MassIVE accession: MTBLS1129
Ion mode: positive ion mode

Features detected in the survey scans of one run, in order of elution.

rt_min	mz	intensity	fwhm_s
3.48	229.139	4.7e3	3
3.48	257.979	7.5e3	18
3.49	304.247	1.2e4	2
3.49	112.978	9.3e3	123
3.50	577.368	3.2e4	2
3.50	331.209	9.5e3	4
3.50	579.843	9.3e3	2
3.50	568.853	4.6e3	2
3.52	425.185	5.8e4	1
3.52	298.044	3.8e4	1
3.52	88.953	1.6e4	2
3.52	151.035	6.4e3	115
3.52	239.966	1.2e4	76
3.52	90.526	4.7e3	110
3.52	98.985	4.5e3	2
3.53	599.379	3.4e4	2
3.53	167.012	2.0e4	114
3.53	602.355	5.1e3	2
3.53	184.002	1.1e4	74
3.54	171.148	3.6e4	2
3.55	623.870	8.8e3	2
3.55	621.394	2.9e4	2
3.55	712.049	1.2e4	2
3.56	118.121	6.8e3	4
3.57	643.406	3.1e4	2
3.57	272.933	1.0e4	57
3.57	645.884	8.8e3	2
3.60	665.421	2.6e4	2
3.60	667.897	8.3e3	2
3.60	449.623	7.1e3	2
3.60	443.949	4.5e3	2
3.60	695.882	1.2e4	2
3.60	714.853	5.0e3	2
3.61	771.902	5.6e3	2
3.61	476.907	4.8e3	2
3.61	236.168	6.0e3	4
3.62	687.432	2.7e4	2
3.62	458.625	6.1e3	2
3.62	465.949	5.2e3	2
3.62	149.061	1.8e4	3
3.62	464.300	1.1e4	2
3.62	689.910	8.2e3	2
3.62	295.049	6.4e3	2
3.62	199.131	6.1e3	2
3.63	142.976	2.3e4	100
3.63	118.064	8.1e3	4
3.63	646.576	1.4e4	3
3.64	709.446	2.5e4	3
3.64	478.975	1.4e4	2
3.64	646.323	1.0e4	3
3.64	711.921	7.9e3	2
3.64	473.299	6.7e3	2
3.64	480.625	6.3e3	2
3.64	861.428	4.7e3	3
3.64	745.883	4.6e3	2
3.65	736.399	2.4e4	2
3.65	736.652	2.0e4	2
3.65	736.150	1.3e4	3
3.65	331.203	6.1e3	2
3.66	731.459	2.5e4	2
3.66	493.649	1.6e4	2
3.66	495.301	8.2e3	2
3.66	733.934	8.0e3	2
3.66	487.975	6.7e3	2
3.66	218.151	4.4e3	20
3.67	198.185	3.0e4	206
3.67	753.470	2.4e4	2
3.67	508.327	2.1e4	2
3.67	509.976	9.6e3	2
3.67	755.948	7.4e3	2
3.67	502.651	6.7e3	2
3.68	737.400	9.5e3	3
3.68	884.878	7.0e3	3
3.68	737.232	6.3e3	2
3.68	884.480	6.0e3	3
3.68	885.080	4.7e3	2
3.68	126.989	4.3e3	123
3.69	884.680	8.1e3	2
3.69	737.736	5.1e3	2
3.69	523.000	2.3e4	2
3.69	775.484	2.2e4	2
3.69	524.654	1.0e4	2
3.69	777.962	8.0e3	2
3.69	517.325	7.1e3	2
3.70	255.945	2.3e4	120
3.70	524.649	1.0e4	3
3.70	118.121	6.9e3	5
3.71	158.961	6.8e3	90
3.71	537.677	2.5e4	2
3.71	797.495	2.1e4	2
3.71	799.973	7.1e3	2
3.72	539.330	1.2e4	2
3.72	532.001	7.2e3	2
3.73	857.463	6.6e3	2
3.73	815.040	4.8e3	3
3.73	552.353	3.2e4	2
3.73	819.510	1.9e4	2
3.73	554.004	1.4e4	2
3.73	546.675	6.7e3	2
3.73	814.838	5.9e3	2
3.73	821.989	5.9e3	2
3.73	124.086	5.2e3	50
3.73	814.635	4.7e3	2
3.74	555.673	4.2e3	2
3.75	567.029	3.1e4	2
3.75	841.523	1.9e4	2
3.75	568.678	1.5e4	2
3.75	561.352	7.1e3	2
3.75	844.002	5.8e3	2
3.76	581.702	3.3e4	2
3.76	866.011	5.6e3	2
3.76	863.536	1.7e4	2
3.76	583.354	1.4e4	2
3.76	576.028	6.6e3	2
3.76	264.121	6.4e3	2
3.76	326.083	5.7e3	2
3.77	257.975	6.4e3	3
3.77	596.377	3.5e4	2
3.77	885.548	1.6e4	2
3.77	598.027	1.5e4	2
3.77	590.704	7.0e3	2
3.77	888.029	5.9e3	2
3.77	761.744	4.9e3	2
3.77	913.894	4.5e3	3
3.78	914.090	6.3e3	3
3.78	761.912	6.2e3	3
3.78	914.299	4.7e3	3
3.79	611.054	3.2e4	2
3.79	907.563	1.5e4	2
3.79	612.707	1.4e4	2
3.79	272.933	9.5e3	13
3.79	605.377	6.0e3	3
3.79	910.039	5.7e3	2
3.79	385.147	8.7e3	2
3.79	118.064	7.1e3	14
3.79	257.979	6.1e3	13
3.80	81.520	1.2e4	79
3.80	625.731	3.1e4	2
3.80	929.576	1.3e4	2
3.80	627.381	1.3e4	2
3.80	279.092	7.3e3	38
3.80	231.907	6.1e3	46
3.80	620.053	5.8e3	2
3.80	932.053	5.1e3	2
3.80	473.809	4.4e3	2
3.82	640.406	2.9e4	2
3.82	951.589	1.3e4	2
3.82	642.056	1.2e4	2
3.82	484.812	6.7e3	3
3.82	485.064	6.7e3	2
3.82	634.729	5.1e3	2
3.82	486.302	5.0e3	2
3.82	954.063	4.7e3	2
3.82	486.050	5.3e3	2
3.83	872.224	9.1e3	2
3.83	871.973	8.6e3	3
3.83	844.250	4.7e3	3
3.83	655.080	2.8e4	2
3.83	973.601	1.3e4	2
3.83	656.730	1.2e4	3
3.83	495.819	1.0e4	2
3.83	496.070	9.4e3	2
3.83	497.058	7.2e3	2
3.83	497.308	6.9e3	2
3.83	649.404	4.8e3	2
3.83	491.814	4.8e3	2
3.83	976.080	4.5e3	2
3.83	491.562	4.5e3	2
3.84	130.966	1.8e4	123
3.84	315.178	4.4e3	3
3.84	669.757	2.7e4	2
3.84	995.616	1.2e4	2
3.84	507.078	1.2e4	2
3.84	506.826	1.2e4	2
3.84	671.408	1.1e4	2
3.84	502.820	6.1e3	2
3.85	508.317	9.1e3	2
3.85	508.063	8.4e3	3
3.85	502.568	5.9e3	2
3.85	686.083	1.1e4	2
3.85	513.826	6.6e3	2
3.85	361.200	5.5e3	3
3.86	684.432	2.5e4	2
3.86	518.083	1.7e4	2
3.86	517.835	1.4e4	2
3.86	519.320	1.0e4	2
3.86	519.070	9.6e3	2
3.86	513.576	6.0e3	2
3.86	685.431	5.9e3	2
3.86	678.757	4.4e3	3
3.86	167.085	3.5e4	2
3.86	165.070	6.8e3	2
3.86	152.061	5.0e3	2
3.87	699.107	2.5e4	2
3.87	529.089	1.8e4	2
3.87	528.838	1.7e4	2
3.87	530.327	1.3e4	2
3.87	530.077	1.2e4	2
3.87	700.759	1.0e4	2
3.87	524.832	6.6e3	2
3.87	524.583	6.5e3	2
3.87	529.591	4.8e3	2
3.88	713.780	2.3e4	2
3.88	540.096	2.2e4	2
3.88	539.845	2.0e4	2
3.88	541.333	1.5e4	2
3.88	541.086	1.3e4	2
3.88	715.431	9.7e3	2
3.88	535.839	7.3e3	2
3.88	540.597	6.1e3	2
3.88	535.588	6.4e3	2
3.89	551.103	2.8e4	2
3.89	550.853	2.4e4	2
3.89	728.456	2.3e4	2
3.89	714.114	2.1e4	3
3.89	546.846	8.6e3	2
3.89	551.604	7.0e3	2
3.89	542.587	4.8e3	2
3.89	552.842	4.6e3	2
3.89	552.342	1.7e4	2
3.89	552.093	1.6e4	2
3.89	730.111	1.0e4	2
3.89	546.595	7.4e3	2
3.89	553.334	5.3e3	2
3.90	563.849	5.1e3	2
3.90	562.110	3.3e4	2
3.90	561.858	2.9e4	2
3.90	743.132	2.1e4	2
3.90	563.346	2.0e4	2
3.90	563.097	1.9e4	2
3.90	744.785	1.1e4	2
3.90	557.852	9.8e3	2
3.90	562.611	9.3e3	2
3.90	557.600	7.7e3	3
3.91	568.610	8.6e3	2
3.91	564.597	6.5e3	2
3.91	564.849	4.9e3	2
3.91	573.118	4.2e4	2
3.91	572.863	3.1e4	2
3.91	574.353	2.3e4	2
3.91	757.808	2.2e4	2
3.91	574.104	2.1e4	2
3.91	573.617	1.1e4	2
3.91	568.859	1.0e4	2
3.91	759.461	1.0e4	2
3.91	782.566	7.4e3	9
3.91	574.855	6.3e3	2
3.91	761.587	6.0e3	16
3.91	570.097	4.5e3	2
3.92	575.601	7.3e3	2
3.92	575.855	4.4e3	2
3.93	584.123	4.9e4	2
3.93	583.871	4.0e4	2
3.93	585.360	2.7e4	2
3.93	772.483	2.5e4	2
3.93	585.112	2.3e4	2
3.93	584.624	1.5e4	2
3.93	579.867	1.2e4	2
3.93	774.138	1.0e4	2
3.93	579.615	9.5e3	2
3.93	786.600	8.4e3	14
3.93	585.864	8.2e3	2
3.93	580.853	4.4e3	2
3.93	480.337	3.2e4	2
3.93	595.628	1.7e4	2
3.93	760.584	1.4e4	18
3.93	596.867	1.1e4	2
3.93	586.610	1.0e4	2
3.93	592.109	6.1e3	2
3.93	240.673	4.5e3	2
3.94	595.128	6.4e4	2
3.94	594.879	5.3e4	2
3.94	596.367	3.9e4	2
3.94	596.117	2.8e4	2
3.94	787.158	2.5e4	3
3.94	590.873	1.5e4	2
3.94	590.622	1.1e4	2
3.94	788.810	1.1e4	2
3.94	591.859	5.6e3	2
3.94	611.614	4.3e3	2
3.94	602.380	4.6e3	2
3.95	606.137	7.5e4	2
3.95	605.885	5.7e4	2
3.95	607.374	4.3e4	2
3.95	607.124	3.4e4	2
3.95	801.835	3.1e4	2
3.95	606.639	2.4e4	2
3.95	601.877	1.8e4	2
3.95	803.487	1.4e4	2
3.95	608.622	1.4e4	3
3.95	601.627	1.3e4	2
3.95	607.875	1.2e4	2
3.95	603.119	6.7e3	2
3.95	602.870	5.9e3	2
3.95	622.868	5.2e3	1
3.95	489.505	5.1e3	2
3.95	593.365	5.1e3	2
3.95	622.615	4.9e3	2
3.95	489.302	4.7e3	2
3.95	618.382	5.2e4	2
3.95	618.129	4.1e4	2
3.95	816.509	3.7e4	2
3.95	617.645	3.1e4	2
3.95	498.109	1.0e4	2
3.95	614.124	7.4e3	2
3.95	613.873	6.4e3	2
3.95	497.120	5.6e3	2
3.95	498.512	5.5e3	2
3.95	493.917	5.4e3	2
3.95	633.872	5.3e3	2
3.95	787.603	5.1e3	14
3.95	494.704	4.4e3	2
3.96	616.893	7.1e4	2
3.96	612.884	2.0e4	2
3.96	818.163	1.6e4	2
3.96	618.882	1.6e4	2
3.96	612.636	1.6e4	2
3.96	498.310	9.3e3	3
3.96	497.320	8.2e3	2
3.96	604.369	5.7e3	3
3.96	613.387	5.7e3	2
3.96	633.629	5.5e3	2
3.96	494.906	5.2e3	2
3.96	629.387	6.6e4	2
3.96	629.139	5.1e4	2
3.96	831.185	4.5e4	2
3.96	628.652	3.5e4	2
3.96	623.891	2.3e4	2
3.96	629.890	2.3e4	2
3.96	832.838	2.1e4	2
3.96	619.630	1.8e4	2
3.96	506.916	1.7e4	2
3.96	623.640	1.7e4	2
3.96	506.125	1.7e4	2
3.96	507.316	1.1e4	2
3.96	506.327	1.1e4	2
3.96	502.723	9.4e3	2
3.96	624.392	8.0e3	2
3.96	503.711	7.4e3	2
3.96	502.921	7.0e3	2
3.96	624.878	6.7e3	2
3.96	615.374	6.4e3	2
3.96	508.311	5.9e3	1
3.96	503.915	4.9e3	2
3.96	506.529	4.6e3	2
3.96	838.493	4.4e3	2
3.97	514.931	2.7e4	3
3.97	630.635	2.2e4	3
3.97	507.118	1.6e4	2
3.97	505.925	1.1e4	2
3.97	508.115	9.1e3	2
3.97	507.913	8.2e3	3
3.97	625.132	8.1e3	2
3.97	502.522	7.1e3	2
3.97	503.510	7.0e3	2
3.97	644.878	6.0e3	2
3.97	834.492	6.0e3	2
3.97	631.134	5.5e3	2
3.97	615.628	5.0e3	2
3.97	507.517	4.9e3	2
3.97	634.369	4.6e3	2
3.97	853.169	4.4e3	2
3.97	640.143	6.4e4	2
3.97	845.862	5.6e4	2
3.97	639.656	4.7e4	2
3.97	634.898	3.2e4	2
3.97	515.921	3.0e4	2
3.97	847.511	2.9e4	2
3.97	640.897	2.7e4	2
3.97	514.732	2.5e4	2
3.97	515.719	2.4e4	2
3.97	634.647	2.2e4	2
3.97	515.132	2.2e4	2
3.97	516.125	1.9e4	2
3.97	511.524	1.7e4	2
3.97	511.328	1.2e4	2
3.97	511.728	1.2e4	2
3.97	512.313	1.0e4	2
3.97	636.137	9.4e3	2
3.97	515.335	9.3e3	2
3.97	516.322	9.0e3	2
3.97	635.886	8.5e3	2
3.97	512.717	8.0e3	2
3.97	655.884	6.6e3	2
3.97	626.133	6.1e3	2
3.97	511.929	5.1e3	2
3.98	524.139	1.7e4	2
3.98	521.523	1.4e4	2
3.98	525.127	1.3e4	3
3.98	512.515	1.2e4	2
3.98	516.714	1.2e4	2
3.98	520.732	8.6e3	2
3.98	647.395	8.0e3	2
3.98	537.123	7.3e3	1
3.98	849.169	6.4e3	1
3.98	642.143	5.7e3	2
3.98	633.384	5.6e3	3
3.98	642.622	5.4e3	2
3.98	642.872	4.7e3	2
3.98	651.153	7.2e4	2
